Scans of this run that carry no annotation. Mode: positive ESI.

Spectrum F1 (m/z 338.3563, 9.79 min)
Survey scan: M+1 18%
**HIGH (above 20% of base peak)** 338.3516, 268.2818, 237.2350, 191.1863, 183.0929, 167.1549, 163.1545, 155.0977, 149.1388, 139.1216, 135.1211, 125.0991, 123.9214, 123.1201, 121.1043, 114.0946, 111.1194, 109.1021, 107.0973, 101.0619, 100.0809, 97.1073, 95.0876, 93.0757, 86.0675, 83.0898, 81.0742, 79.0572, 72.0819, 71.0879, 69.0738, 67.0564, 57.0744, 55.0552, 43.0553, 41.0415

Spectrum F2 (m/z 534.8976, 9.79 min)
**HIGH (above 20% of base peak)** 440.9189, 393.0141, 390.2468, 298.8782, 286.0187, 237.9109, 234.8061, 233.2002, 224.2146, 215.2633, 210.9550, 210.1596, 203.2396, 203.0493, 201.2012, 197.2222, 195.9846, 186.1366, 184.0240, 170.9059, 166.0339, 165.1026, 160.0975, 157.8524, 156.0794, 155.8530, 154.8895, 152.9698, 149.8209, 149.1422, 148.1057, 146.0179, 143.8253, 141.9371, 139.1283, 121.1028

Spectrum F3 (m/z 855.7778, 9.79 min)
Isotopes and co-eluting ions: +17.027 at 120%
**HIGH (above 20% of base peak)** 781.8053, 543.5485, 541.6562, 538.0122, 537.5266, 535.2612, 533.9907, 530.9456, 519.1788, 500.0395, 497.3562, 496.1721, 489.4769, 488.1967, 487.5387, 485.8985, 477.9020, 477.5794, 475.4810, 475.0153, 471.0845, 465.1491, 462.3044, 461.3289, 460.8641, 460.0227, 456.6800, 447.1141, 445.0363, 444.6984, 442.7830, 433.1188, 338.2611, 336.7507, 266.8841, 130.9473

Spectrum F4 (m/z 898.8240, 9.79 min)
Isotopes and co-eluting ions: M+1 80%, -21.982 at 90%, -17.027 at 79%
**HIGH (above 20% of base peak)** 881.7687, 871.1011, 855.7845, 767.7891, 670.6141, 603.5383, 601.5546, 599.5399, 551.5362, 532.3033, 314.9019, 263.2393, 193.9380, 83.9219
**MID (5-20%)** 651.9448, 602.5374, 600.8551, 600.4935, 599.9081, 598.4839, 593.7556, 483.5810, 483.3832, 468.5379, 467.4009, 466.1256, 453.3794, 408.3024, 406.9688, 369.4486, 333.3345, 315.0565, 217.9148, 216.0847, 213.7730, 209.1889

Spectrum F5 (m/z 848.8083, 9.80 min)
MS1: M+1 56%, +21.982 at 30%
**HIGH (above 20% of base peak)** 603.5590, 577.5500, 575.5456, 551.5395, 549.5082
**MID (5-20%)** 734.8170, 708.8593, 697.5486, 657.2087, 626.0691, 615.4736, 605.3453, 603.4139, 591.5557, 587.6314, 586.9434, 565.8464, 563.5387, 561.5054, 548.6981, 547.5005, 531.8430, 490.3697, 441.2407, 435.2243, 354.0293, 254.1774, 232.1455, 229.9580, 229.1467, 223.8843, 221.0921, 200.0585, 122.8505, 115.0815, 99.8870

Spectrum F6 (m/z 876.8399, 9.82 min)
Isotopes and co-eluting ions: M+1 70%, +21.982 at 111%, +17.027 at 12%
**HIGH (above 20% of base peak)** 876.8430, 603.5694, 577.5434
**MID (5-20%)** 859.8019, 830.7318, 751.7945, 692.4803, 631.6057, 605.5667, 602.5272, 579.5615, 578.5536, 576.5407, 575.7885, 575.5221, 564.4800, 560.0013, 547.4578, 524.4501, 497.6823, 492.5413, 444.9237, 434.9547, 409.9882, 409.1264, 363.9238, 360.7324, 311.0829, 294.9529, 275.2110, 265.2565, 263.7252, 193.8069, 151.1536, 134.8387, 46.0635

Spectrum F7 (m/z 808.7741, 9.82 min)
**HIGH (above 20% of base peak)** 808.7825, 661.6622, 563.5187, 554.1236, 554.0078, 551.5264, 550.7313, 549.4952, 537.5332, 537.1390, 535.4890, 451.8157, 448.7590, 434.2398, 431.2198, 419.9018, 402.1718, 398.7212, 395.2294, 388.3447, 385.3704, 378.1980, 347.2268, 291.1613, 281.0658, 265.7741, 241.1146, 234.1347, 225.2027, 188.8384, 183.8963, 173.0882, 165.0069, 155.0785, 141.1496, 139.8819

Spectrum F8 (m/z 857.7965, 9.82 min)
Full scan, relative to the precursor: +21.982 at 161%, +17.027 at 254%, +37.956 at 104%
**HIGH (above 20% of base peak)** 839.8340, 821.8121, 803.7545, 793.1516, 591.8430, 471.6582, 449.0508, 429.3366, 429.0367, 422.9859, 419.0066, 413.9531, 410.2870, 408.9445, 408.3337, 404.6700, 390.0526, 382.4488, 382.1823, 370.8574, 344.1905, 336.7920, 332.7216, 301.6960, 294.6898, 282.8664, 273.2282, 260.8165, 242.1742, 231.9143, 225.0066, 221.0692, 207.7888, 206.0482, 201.0178, 195.1239

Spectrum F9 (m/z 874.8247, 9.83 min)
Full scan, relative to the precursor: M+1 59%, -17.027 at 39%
**HIGH (above 20% of base peak)** 874.8134, 857.7633, 610.6716, 603.5556, 601.5582, 577.5434, 575.5356
**MID (5-20%)** 656.8522, 576.5272, 381.1335, 371.1714, 367.6976, 360.2254, 359.3803, 357.3690, 355.2521, 353.3844, 345.9788, 330.0890, 328.1259, 327.7162, 323.2487, 320.3973, 300.8276, 272.3114, 263.2439, 259.9095, 257.9601, 253.8460, 250.0137, 235.1939, 233.7542, 224.8295, 219.0781, 209.9356, 202.0653

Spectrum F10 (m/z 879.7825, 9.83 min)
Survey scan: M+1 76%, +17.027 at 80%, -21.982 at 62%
**HIGH (above 20% of base peak)** 879.7835, 606.5770
**MID (5-20%)** 605.5598, 580.5532, 578.5402, 577.5164, 575.1816, 565.4988, 561.8685, 550.7049, 550.3224, 549.5150, 540.4370, 538.9776, 477.3922, 467.0212, 456.2117, 451.4155, 442.2746, 441.7132, 429.6891, 372.6810, 318.7065, 316.1501, 311.1077, 295.8030, 287.7421, 254.1237, 234.2960, 214.0094, 193.8539, 191.8067, 180.8426, 176.9722, 169.9061, 158.8251

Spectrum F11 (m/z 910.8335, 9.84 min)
**HIGH (above 20% of base peak)** 910.8201
**MID (5-20%)** 814.8489, 778.7786, 747.4811, 743.5977, 743.2605, 719.6614, 708.6424, 676.2415, 670.4540, 614.7870, 611.2482, 598.8519, 563.1485, 553.5448, 535.9150, 532.4071, 509.5849, 503.8841, 498.6641, 463.2325, 450.3174, 370.7166, 368.6657, 352.8853, 310.9317, 301.0251, 259.0673, 249.8138, 238.0497, 236.0115, 202.9172, 195.8824, 175.7982, 167.8078, 133.1144

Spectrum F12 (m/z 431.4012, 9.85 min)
**HIGH (above 20% of base peak)** 414.0789, 369.3865, 367.9456, 365.6631, 360.0414, 359.7321, 358.9861, 323.7644, 297.1751, 241.9577, 240.8463, 238.0800, 236.2749, 231.9956, 231.0013, 229.7982, 228.0397, 222.1340, 220.9814, 219.1218, 219.0095, 218.1244, 217.9957, 211.2592, 208.1861, 207.8030, 183.9477, 180.0912, 179.0968, 172.1004, 136.0654, 109.9979, 109.1035, 102.9083, 62.9049, 46.0654

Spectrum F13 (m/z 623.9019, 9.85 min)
**HIGH (above 20% of base peak)** 605.8849, 590.9543, 587.8870, 571.9102, 561.8086, 552.8870, 527.9124, 514.4982, 511.9384, 511.3026, 509.9085, 508.5956, 489.2594, 474.7826, 453.4123, 421.9027, 412.3648, 411.1386, 382.7017, 369.1273, 361.3919, 345.9657, 304.1518, 295.1194, 221.0963, 207.0460, 196.8020, 191.0833, 74.0774
**MID (5-20%)** 382.1603, 376.9554, 368.2556, 367.2989, 367.0242, 365.6577, 364.9996

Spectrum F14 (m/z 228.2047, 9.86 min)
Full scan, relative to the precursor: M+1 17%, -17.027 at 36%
**HIGH (above 20% of base peak)** 124.0420, 109.1065, 97.0686, 95.0863, 93.0771, 91.0584, 83.0885, 81.0755, 79.0535, 69.0726, 67.0564, 55.0573, 41.0415
**MID (5-20%)** 172.1337, 163.9904, 161.0628, 156.9374, 151.0811, 146.1913, 144.0851, 135.0509, 133.1047, 130.0627, 128.9432, 127.9302, 116.1347, 107.0916, 104.0664, 103.0524, 99.8829, 95.8718, 82.0554, 61.9588, 60.0490, 56.8899, 46.0520

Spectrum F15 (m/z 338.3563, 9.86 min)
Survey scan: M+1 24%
**HIGH (above 20% of base peak)** 149.1354, 139.1134, 135.1212, 125.1007, 123.1202, 121.1044, 114.0931, 111.1210, 109.1021, 100.0782, 97.1018, 95.0891, 85.1028, 83.0872, 81.0730, 71.0855, 69.0726, 67.0576, 57.0723, 55.0562
**MID (5-20%)** 165.1695, 163.1635, 156.1462, 155.0943, 154.0895, 153.1298, 142.1248, 137.1331, 128.1115, 107.0901, 101.0633, 99.0811, 93.0771, 87.0469, 58.0661, 41.0406

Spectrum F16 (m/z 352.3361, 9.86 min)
**HIGH (above 20% of base peak)** 334.1768, 229.0596, 198.9213, 196.2426, 192.1144, 188.2056, 186.0294, 181.0885, 179.2210, 178.0564, 176.8919, 175.1672, 161.8253, 160.0407, 159.0484, 154.9823, 153.9971, 151.8335, 149.1371, 142.0293, 141.0979, 138.9461, 138.1785, 135.1195, 134.0842, 132.9750, 132.0513, 127.1192, 123.1233, 109.1036, 95.0891, 71.0891, 69.0726, 67.0541, 55.0552, 46.0663

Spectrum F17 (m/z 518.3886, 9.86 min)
**HIGH (above 20% of base peak)** 500.9107, 482.9016, 478.0835, 422.9370, 381.3175, 345.0124, 300.9423, 290.8641, 159.0714, 73.0709
**MID (5-20%)** 434.7380, 431.3280, 419.9768, 419.0154, 417.2079, 415.2668, 412.7761, 240.9598, 238.8397, 238.0931, 234.0574, 233.7737, 232.9278, 229.1511, 223.0504, 210.0742, 207.0521, 206.1008, 205.1133, 200.0885, 179.1665, 171.0825, 164.8951, 162.8316, 148.0390, 135.1212

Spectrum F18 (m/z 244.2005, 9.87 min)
**HIGH (above 20% of base peak)** 211.2430, 180.1875, 179.9913, 178.8863, 175.0370, 169.0902, 163.0810, 162.0703, 160.1990, 153.1350, 150.8618, 149.0977, 140.0233, 135.0885, 132.0626, 124.0216, 121.1044, 120.0904, 116.0303, 113.0612, 112.0533, 111.8852, 107.0843, 105.8806, 97.0658, 95.0932, 93.0703, 92.0886, 90.0821, 89.9287, 83.0860, 74.9899, 69.0738, 67.0564, 55.0552, 47.9811

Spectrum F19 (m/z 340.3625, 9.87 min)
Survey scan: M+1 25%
**HIGH (above 20% of base peak)** 262.9522, 251.0081, 223.9812, 223.1995, 218.9763, 215.1685, 211.8644, 211.0265, 203.0915, 201.9595, 200.8466, 196.9717, 196.1973, 194.0399, 193.8637, 185.0932, 182.0827, 181.1395, 176.2066, 173.0347, 167.0805, 161.8003, 161.0878, 154.1995, 153.1385, 139.8337, 137.0541, 136.1162, 131.8656, 126.0283, 125.0646, 98.1056, 90.0594, 78.9860, 71.0867, 69.0703

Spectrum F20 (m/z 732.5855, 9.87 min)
**HIGH (above 20% of base peak)** 732.5791, 184.0813
**MID (5-20%)** 696.8180, 646.9311, 634.8064, 594.6158, 530.6156, 530.2013, 441.9438, 437.4938, 427.1207, 412.8817, 405.3036, 401.4593, 400.0498, 398.1350, 395.2687, 393.1118, 393.0088, 388.2368, 384.1907, 337.3030, 332.3271, 331.2878, 327.7824, 318.7845, 263.1938, 250.9948, 247.1776, 246.9169, 245.8669, 229.8154, 228.2818, 219.0117, 200.0746, 185.0760

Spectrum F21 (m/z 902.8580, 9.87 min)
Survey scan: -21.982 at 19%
**HIGH (above 20% of base peak)** 902.8642, 603.5524
**MID (5-20%)** 885.8344, 884.9019, 777.7870, 732.5182, 605.5842, 602.5654, 601.5515, 319.2388, 179.1364
**LOW (below 5%)** 617.5362, 615.8784, 600.5283, 452.1595, 450.2460, 445.9413, 442.7921, 442.4403, 441.1730, 438.0996, 437.4409, 434.5300, 281.9431, 276.3290, 268.7564, 258.0527, 256.8576, 248.1596, 246.7381, 245.7831, 242.8878, 213.1674, 209.9622, 209.0752, 206.9268

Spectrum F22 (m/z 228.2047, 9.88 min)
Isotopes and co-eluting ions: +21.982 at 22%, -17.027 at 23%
**HIGH (above 20% of base peak)** 169.0573, 109.1065, 95.0877, 93.0757, 85.0652, 83.0860, 81.0717, 79.0610, 69.8844, 69.0703, 67.0576, 55.0573
**MID (5-20%)** 174.1011, 172.2111, 167.8643, 166.0919, 147.1052, 142.9839, 139.9584, 138.8781, 135.1506, 134.0907, 133.8922, 133.1031, 128.1099, 121.9720, 112.0533, 111.0617, 108.9202, 107.1105, 105.0320, 99.0727, 97.1129, 85.9437, 54.0184, 53.0405

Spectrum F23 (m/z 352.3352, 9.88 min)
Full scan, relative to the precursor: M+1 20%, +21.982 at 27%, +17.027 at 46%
**HIGH (above 20% of base peak)** 297.3158, 294.9626, 289.0692, 261.9663, 258.7553, 256.9702, 252.9646, 251.3110, 250.8790, 214.0321, 209.1382, 207.0643, 181.8344, 173.1456, 169.0829, 165.8764, 165.1785, 161.1502, 159.0413, 154.8423, 150.0344, 144.0024, 141.8184, 134.0305, 130.0771, 129.0549, 127.1668, 125.1290, 121.1090, 119.8780, 118.9857, 117.9455, 115.9682, 100.1147, 88.9452, 74.1004

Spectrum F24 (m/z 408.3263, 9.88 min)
**HIGH (above 20% of base peak)** 283.8932, 237.2828, 236.0699, 235.1121, 234.7545, 232.2784, 232.0321, 230.1713, 227.8658, 225.1226, 223.0126, 222.1467, 220.8019, 220.0049, 216.9658, 208.1030, 207.9530, 207.2382, 206.1189, 192.1417, 185.8320, 180.0969, 179.9725, 178.2121, 173.0347, 164.1109, 163.0343, 162.1347, 157.0237, 153.9674, 149.1337, 149.0307, 147.0285, 85.8773, 85.0691, 81.0186

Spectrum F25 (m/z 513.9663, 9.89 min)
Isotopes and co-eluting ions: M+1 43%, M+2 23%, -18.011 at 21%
**HIGH (above 20% of base peak)** 424.8930, 406.8783
**MID (5-20%)** 457.4133, 435.7935, 364.9326, 297.9534, 67.0576

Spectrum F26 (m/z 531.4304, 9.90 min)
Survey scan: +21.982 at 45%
**HIGH (above 20% of base peak)** 123.0142, 105.0032, 71.0879
**MID (5-20%)** 531.4317, 345.2265, 291.2069, 169.1998, 113.1359, 111.1210, 99.1230, 97.1032, 85.1015, 83.0898, 73.0289, 57.0702
**LOW (below 5%)** 107.0203, 77.0089, 69.0750

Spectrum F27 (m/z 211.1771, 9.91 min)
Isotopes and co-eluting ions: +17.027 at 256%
**HIGH (above 20% of base peak)** 192.1731, 187.7934, 186.8989, 185.1776, 184.0014, 180.9771, 177.1408, 171.8427, 170.8842, 168.0412, 166.8773, 164.1868, 163.9923, 160.8223, 159.1319, 158.1477, 157.8968, 156.8425, 156.1288, 153.0743, 151.9497, 148.0614, 147.1207, 145.8484, 140.0533, 97.9708, 96.1156, 89.9955, 87.1230, 81.0060, 80.0048, 78.9512, 77.0805, 73.1082, 71.9234, 42.0333

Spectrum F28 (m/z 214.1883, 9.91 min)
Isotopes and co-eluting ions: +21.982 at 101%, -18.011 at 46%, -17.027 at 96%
**HIGH (above 20% of base peak)** 211.0962, 201.9318, 183.1331, 180.1933, 174.9795, 173.8622, 173.0996, 172.0435, 171.9090, 168.1432, 167.1533, 166.9099, 160.0426, 156.8707, 155.0507, 153.8456, 153.0430, 151.1210, 150.1344, 150.0122, 147.1156, 142.0043, 139.9752, 139.1666, 124.0421, 105.9458, 95.0878, 91.0585, 87.9290, 81.0718, 79.0498, 77.0435, 73.9856, 67.0565, 57.0321, 44.0207

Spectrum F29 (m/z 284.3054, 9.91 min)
**HIGH (above 20% of base peak)** 223.2270, 136.0656, 89.0607, 45.0325
**MID (5-20%)** 281.9033, 272.2051, 251.0329, 238.9725, 230.2142, 225.1946, 224.2023, 223.9877, 222.1239, 190.7923, 183.0342, 178.0754, 166.1301, 152.0554, 149.0669, 123.0081, 114.9656, 111.0811, 107.0263, 99.1036, 98.0682, 95.0905, 86.0989, 85.8761, 73.0325, 71.0086, 67.0392, 60.0839, 57.0713, 55.9010, 54.9406, 49.9946

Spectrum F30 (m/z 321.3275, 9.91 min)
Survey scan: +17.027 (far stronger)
**HIGH (above 20% of base peak)** 310.7934, 301.8136, 283.3303, 275.1881, 263.1188, 250.1986, 248.8865, 246.0611, 239.8227, 237.9546, 237.7509, 234.0835, 233.1834, 233.0482, 230.9739, 228.9025, 228.0613, 225.8932, 224.9774, 213.8823, 207.0463, 194.7965, 191.0817, 184.1577, 163.0327, 162.0276, 149.8590, 138.1819, 116.0455, 113.0778, 96.0261, 95.0878, 93.0717, 85.9113, 83.0886, 81.0706

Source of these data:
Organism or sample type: Homo sapiens
Mass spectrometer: ABI Sciex 6600 TripleTOF
Sample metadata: material: breast cancer cells; genotype: YEATS5 knockdown; strain: MCF-7; chromatography: Reversed phase; ACQUITY UPLC BEH Amide (100 x 2.1mm,1.7um)
Data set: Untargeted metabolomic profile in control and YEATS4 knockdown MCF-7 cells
